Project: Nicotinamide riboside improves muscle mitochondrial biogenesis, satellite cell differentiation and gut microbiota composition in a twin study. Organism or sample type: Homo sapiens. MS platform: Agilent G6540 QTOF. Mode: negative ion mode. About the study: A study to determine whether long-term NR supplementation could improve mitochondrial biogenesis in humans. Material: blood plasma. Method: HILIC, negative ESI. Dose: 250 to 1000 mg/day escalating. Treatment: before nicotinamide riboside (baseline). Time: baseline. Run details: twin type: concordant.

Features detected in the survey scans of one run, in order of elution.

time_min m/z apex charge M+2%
8.49 440.997 9.2e2 - -
8.49 396.992 9.0e2 - -
8.49 296.999 9.0e2 - -
8.50 356.994 1.2e3 - -
8.51 292.987 9.6e2 - -
8.51 490.993 8.7e2 - -
8.51 658.992 8.4e2 - -
8.53 318.984 9.2e2 - -
8.54 499.001 8.5e2 - -
8.54 505.000 8.1e2 - -
8.55 420.994 9.0e2 - -
8.55 448.993 8.5e2 - -
8.56 400.993 9.1e2 - -
8.57 342.987 1.0e3 - -
8.57 280.984 8.7e2 - -
8.58 450.990 8.6e2 - -
8.58 462.993 8.1e2 - -
8.60 368.991 1.1e3 - -
8.60 346.995 9.1e2 - -
8.61 500.992 1.1e3 - -
8.61 388.998 9.0e2 - -
8.61 417.001 8.3e2 - -
8.62 376.988 1.2e3 - -
8.62 374.988 9.0e2 - -
8.66 423.001 9.6e2 - -
8.68 522.999 8.6e2 - -
8.68 536.999 8.4e2 - -
8.69 341.001 8.3e2 - -
8.70 516.994 8.5e2 - -
8.70 162.840 8.1e2 - -
8.71 372.998 8.7e2 - -
8.72 440.994 9.5e2 - -
8.72 344.987 9.4e2 - -
8.73 619.005 8.3e2 - -
8.75 268.987 1.2e3 - -
8.76 473.000 1.1e3 - -
8.77 294.988 8.1e2 - -
8.78 564.999 9.7e2 - -
8.78 450.995 8.7e2 - -
8.78 651.003 8.6e2 - -
8.79 717.003 8.8e2 - -
8.80 318.984 9.4e2 - -
8.80 633.003 8.7e2 - -
8.81 256.987 1.1e3 - -
8.82 259.000 1.0e3 - -
8.82 664.993 9.8e2 - -
8.83 604.992 8.3e2 - -
8.84 528.999 8.1e2 - -
8.85 458.991 8.9e2 - -
8.86 510.993 1.1e3 - -
8.87 376.990 1.1e3 - -
8.87 336.993 1.0e3 - -
8.87 422.995 9.0e2 - -
8.87 368.983 8.9e2 - -
8.89 404.995 1.1e3 - -
8.89 534.998 8.7e2 - -
8.90 607.007 8.3e2 - -
8.90 518.995 8.1e2 - -
8.91 488.994 1.0e3 - -
8.91 391.001 9.0e2 - -
8.91 418.995 8.3e2 - -
8.93 194.990 1.0e3 - -
8.94 430.996 8.7e2 - -
8.94 505.003 8.6e2 - -
8.95 296.999 9.0e2 - -
8.95 118.993 8.6e2 - -
8.95 487.000 8.2e2 - -
8.96 400.991 9.3e2 - -
8.96 322.994 8.8e2 - -
8.96 346.995 8.8e2 - -
8.97 470.996 9.9e2 - -
8.97 488.999 9.1e2 - -
8.97 434.995 8.9e2 - -
8.97 564.999 8.3e2 - -
8.98 300.994 1.2e3 - -
8.98 464.996 9.3e2 - -
8.98 587.003 8.3e2 - -
9.00 584.997 8.3e2 - -
9.01 318.987 1.0e3 - -
9.01 350.990 8.7e2 - -
9.04 554.998 8.3e2 - -
9.06 314.992 8.2e2 - -
9.07 598.997 8.4e2 - -
9.07 573.001 8.3e2 - -
9.08 320.999 1.1e3 - -
9.08 548.999 9.4e2 - -
9.08 582.997 8.6e2 - -
9.08 390.997 8.3e2 - -
9.10 308.998 9.7e2 - -
9.11 455.001 8.8e2 - -
9.11 452.998 8.2e2 - -
9.11 456.995 8.2e2 - -
9.12 438.998 9.6e2 - -
9.12 676.998 8.1e2 - -
9.13 338.990 1.2e3 - -
9.13 432.999 8.7e2 - -
9.13 466.997 8.2e2 - -
9.15 596.999 1.0e3 - -
9.15 602.999 8.5e2 - -
9.15 484.996 8.3e2 - -
9.16 244.986 1.3e3 - -
9.17 354.996 8.2e2 - -
9.18 389.001 8.7e2 - -
9.18 448.998 8.5e2 - -
9.18 630.999 8.3e2 - -
9.19 296.997 9.7e2 - -
9.19 294.989 8.6e2 - -
9.19 432.996 8.6e2 - -
9.20 408.995 9.2e2 - -
9.21 502.997 1.0e3 - -
9.21 318.985 8.1e2 - -
9.22 406.994 8.7e2 - -
9.22 274.995 8.2e2 - -
9.23 464.999 9.5e2 - -
9.23 490.995 9.0e2 - -
9.23 520.998 8.4e2 - -
9.27 434.997 1.1e3 - -
9.28 415.002 8.1e2 - -
9.30 318.988 1.1e3 - -
9.30 338.997 1.0e3 - -
9.30 600.997 8.5e2 - -
9.30 482.997 8.3e2 - -
9.30 504.997 8.1e2 - -
9.31 470.994 1.0e3 - -
9.31 474.992 9.1e2 - -
9.32 452.997 9.4e2 - -
9.32 226.994 8.3e2 - -
9.32 572.994 8.3e2 - -
9.33 374.992 1.1e3 - -
9.33 356.996 9.7e2 - -
9.33 518.993 9.5e2 - -
9.33 324.994 9.3e2 - -
9.33 636.999 8.8e2 - -
9.33 599.005 8.5e2 - -
9.33 386.989 8.1e2 - -
9.34 655.001 8.6e2 - -
9.34 421.004 8.4e2 - -
9.35 466.992 9.2e2 - -
9.35 228.994 8.2e2 - -
9.35 502.997 8.1e2 - -
9.37 492.994 9.1e2 - -
9.37 432.996 8.7e2 - -
9.37 574.998 8.2e2 - -
9.38 747.001 8.1e2 - -
9.39 424.991 9.7e2 - -
9.39 622.993 8.5e2 - -
9.39 400.993 8.4e2 - -
9.39 604.998 8.4e2 - -
9.40 418.996 8.5e2 - -
9.41 602.993 8.9e2 - -
9.41 500.999 8.6e2 - -
9.42 440.995 1.1e3 - -
9.43 390.998 1.1e3 - -
9.44 528.994 8.2e2 - -
9.45 286.993 8.1e2 - -
9.46 538.996 1.0e3 - -
9.47 606.998 8.3e2 - -
9.48 456.996 8.6e2 - -
9.49 306.996 1.1e3 - -
9.49 118.993 8.9e2 - -
9.50 322.992 9.0e2 - -
9.51 603.000 8.1e2 - -
9.52 604.998 8.5e2 - -
9.52 504.995 8.4e2 - -
9.53 308.999 1.2e3 - -
9.55 490.998 9.6e2 - -
9.56 322.996 1.0e3 - -
9.56 341.001 8.8e2 - -
9.56 572.998 8.8e2 - -
9.56 510.990 8.2e2 - -
9.57 344.991 8.9e2 - -
9.57 294.983 8.2e2 - -
9.58 119.036 9.4e2 - -
9.58 472.998 8.1e2 - -
9.59 488.993 8.8e2 - -
9.59 338.997 8.6e2 - -
9.62 416.997 8.5e2 - -
9.63 551.003 1.1e3 - -
9.63 455.000 1.0e3 - -
9.64 586.998 1.1e3 - -
9.64 584.998 8.2e2 - -
9.64 320.998 8.1e2 - -
9.65 314.989 9.6e2 - -
9.65 420.996 9.2e2 - -
9.65 408.993 9.1e2 - -
9.65 552.991 8.5e2 - -
9.65 436.992 8.4e2 - -
9.65 498.998 8.3e2 - -
9.66 356.997 1.2e3 - -
9.66 226.994 8.8e2 - -
9.67 534.994 8.5e2 - -
9.67 537.000 8.1e2 - -
9.67 451.003 8.1e2 - -
9.70 264.992 1.2e3 - -
9.70 306.999 8.1e2 - -
9.72 423.003 8.6e2 - -
9.73 702.985 8.9e2 - -
9.73 256.987 8.5e2 - -
9.73 448.995 8.3e2 - -
9.74 308.998 1.1e3 - -
9.75 382.996 9.1e2 - -
9.75 549.000 8.2e2 - -
9.76 490.994 9.5e2 - -
9.76 485.004 8.3e2 - -
9.76 450.994 8.1e2 - -
9.77 581.002 9.1e2 - -
9.77 592.998 8.8e2 - -
9.78 226.995 1.1e3 - -
9.78 368.991 9.3e2 - -
9.78 324.992 9.3e2 - -
9.78 466.999 8.4e2 - -
9.79 456.993 9.3e2 - -
9.82 450.998 1.0e3 - -
9.82 503.000 8.6e2 - -
9.82 566.999 8.3e2 - -
9.83 318.988 1.0e3 - -
9.83 274.995 8.2e2 - -
9.84 446.991 9.7e2 - -
9.84 338.995 9.2e2 - -
9.84 535.002 8.6e2 - -
9.85 322.995 8.3e2 - -
9.86 470.992 8.1e2 - -
9.87 408.990 8.5e2 - -
9.88 370.997 8.7e2 - -
9.88 487.000 8.2e2 - -
9.89 438.996 1.1e3 - -
9.89 344.986 8.2e2 - -
9.90 300.994 8.9e2 - -
9.91 558.997 8.6e2 - -
9.91 500.993 8.6e2 - -
9.92 614.999 8.2e2 - -
9.92 458.993 8.2e2 - -
9.94 564.999 8.4e2 - -
9.94 552.993 8.4e2 - -
9.95 408.994 1.1e3 - -
9.95 350.994 8.2e2 - -
9.96 418.991 8.3e2 - -
9.98 341.002 8.5e2 - -
9.99 318.987 1.1e3 - -
10.00 264.991 1.2e3 - -
10.00 488.999 8.9e2 - -
10.00 619.009 8.6e2 - -
10.01 346.995 9.7e2 - -
10.02 356.993 1.3e3 - -
10.02 452.990 9.5e2 - -
10.02 546.997 8.1e2 - -
10.05 524.998 9.0e2 - -
10.05 168.990 8.1e2 - -
10.05 368.993 8.1e2 - -
10.06 344.979 8.1e2 - -
10.07 386.995 8.5e2 - -
10.07 382.999 8.4e2 - -
10.07 448.995 8.1e2 - -
10.08 484.993 9.3e2 - -
10.08 432.997 8.6e2 - -
10.09 374.989 9.5e2 - -
10.09 518.999 9.0e2 - -
10.10 376.988 9.8e2 - -
10.10 400.995 8.8e2 - -
10.11 390.999 1.1e3 - -
10.12 552.996 8.2e2 - -
10.13 422.999 8.2e2 - -
10.14 474.994 8.7e2 - -
10.15 300.992 8.6e2 - -
10.16 341.000 8.2e2 - -
10.17 384.991 9.1e2 - -
10.18 472.998 9.1e2 - -
10.18 532.998 8.6e2 - -
10.19 453.003 8.8e2 - -
10.19 548.997 8.8e2 - -
10.19 540.993 8.3e2 - -
10.25 326.991 1.1e3 - -
10.25 418.993 9.2e2 - -
10.25 342.990 8.9e2 - -
10.25 456.993 8.7e2 - -
10.26 320.998 8.6e2 - -
10.27 294.985 9.9e2 - -
10.27 322.996 9.2e2 - -
10.27 416.998 8.8e2 - -
10.27 566.994 8.2e2 - -
10.27 449.000 8.1e2 - -
10.28 268.989 9.4e2 - -
10.28 226.994 8.5e2 - -
10.28 486.997 8.2e2 - -
10.28 614.999 8.1e2 - -
10.29 259.001 1.0e3 - -
10.29 421.004 8.3e2 - -
10.31 314.990 9.2e2 - -
10.31 518.989 8.5e2 - -
10.33 388.994 9.5e2 - -
10.33 565.002 9.1e2 - -
10.33 364.991 8.5e2 - -
10.34 516.994 1.0e3 - -
10.34 336.991 8.2e2 - -
10.37 356.999 1.0e3 - -
10.37 450.987 8.9e2 - -
10.38 296.995 1.0e3 - -
10.39 376.988 9.8e2 - -
10.40 374.992 1.0e3 - -
10.41 526.999 8.9e2 - -
10.41 520.988 8.6e2 - -
10.41 617.000 8.3e2 - -
10.42 396.992 9.6e2 - -
10.42 341.003 8.8e2 - -
10.42 506.991 8.3e2 - -
10.43 356.991 8.9e2 - -
10.43 532.998 8.3e2 - -
10.44 438.994 8.7e2 - -
10.44 482.996 8.4e2 - -
10.45 306.998 9.2e2 - -
10.45 570.993 8.4e2 - -
10.48 386.992 8.3e2 - -
10.48 571.002 8.2e2 - -
10.49 415.005 9.9e2 - -
10.50 336.993 9.5e2 - -
10.50 649.007 9.1e2 - -
10.50 423.001 8.4e2 - -
10.50 430.997 8.1e2 - -
10.51 500.990 8.8e2 - -
10.51 506.998 8.4e2 - -
10.51 795.004 8.2e2 - -
10.52 406.995 1.1e3 - -
10.52 424.991 9.8e2 - -
10.52 600.997 8.8e2 - -
10.52 426.986 8.2e2 - -
10.53 390.996 9.2e2 - -
10.53 651.002 8.3e2 - -
10.53 827.015 8.2e2 - -
10.54 418.992 9.3e2 - -
10.55 368.993 8.5e2 - -
10.55 468.992 8.2e2 - -
10.56 615.008 9.4e2 - -
10.56 456.994 8.4e2 - -
10.57 180.974 1.1e3 - -
10.57 452.998 1.1e3 - -
10.57 605.001 1.0e3 - -
10.57 444.989 9.1e2 - -
10.57 550.997 8.6e2 - -
10.57 226.995 8.6e2 - -
10.58 438.996 9.1e2 - -
10.58 622.998 8.2e2 - -
10.59 506.993 9.4e2 - -
10.59 356.997 8.9e2 - -
10.59 540.994 8.6e2 - -
10.59 534.998 8.5e2 - -
10.59 484.996 8.2e2 - -
10.59 334.993 8.2e2 - -
10.59 466.996 8.1e2 - -
10.60 424.996 8.4e2 - -
10.61 731.004 9.7e2 - -
10.61 378.995 9.0e2 - -
10.62 586.992 8.3e2 - -
10.62 458.996 8.2e2 - -
10.63 294.985 1.3e3 - -
10.63 566.998 1.0e3 - -
10.63 341.002 9.3e2 - -
10.63 432.996 9.1e2 - -
10.63 344.987 8.4e2 - -
10.65 478.997 8.9e2 - -
10.65 643.005 8.1e2 - -
10.66 449.000 9.4e2 - -
10.66 458.989 8.3e2 - -
10.67 230.988 1.0e3 - -
10.67 575.004 9.7e2 - -
10.70 326.990 1.0e3 - -
10.73 603.003 9.2e2 - -
10.73 447.000 8.3e2 - -
10.76 230.988 8.1e2 - -
10.77 558.989 8.9e2 - -
10.82 432.992 1.1e3 - -
10.82 440.992 9.9e2 - -
10.82 552.998 9.7e2 - -
10.83 394.986 8.7e2 - -
10.83 646.995 8.1e2 - -
10.84 423.004 9.1e2 - -
10.84 442.995 8.6e2 - -
10.84 542.997 8.2e2 - -
10.86 402.998 1.0e3 - -
10.86 587.000 9.7e2 - -
10.86 438.996 9.2e2 - -
10.87 462.992 1.1e3 - -
10.87 618.991 9.7e2 - -
10.87 356.998 8.9e2 - -
10.87 759.012 8.6e2 - -
10.88 380.998 9.2e2 - -
10.88 508.990 8.4e2 - -
10.88 498.995 8.2e2 - -
10.89 581.000 9.9e2 - -
10.89 316.990 9.9e2 - -
10.89 256.989 8.7e2 - -
10.89 346.995 8.6e2 - -
10.89 725.004 8.6e2 - -
10.90 318.987 1.3e3 - -
10.90 424.990 9.6e2 - -
10.90 338.990 9.4e2 - -
10.90 695.004 8.8e2 - -
10.90 735.005 8.5e2 - -
10.91 478.998 1.1e3 - -
10.91 705.002 1.1e3 - -
10.91 278.989 9.1e2 - -
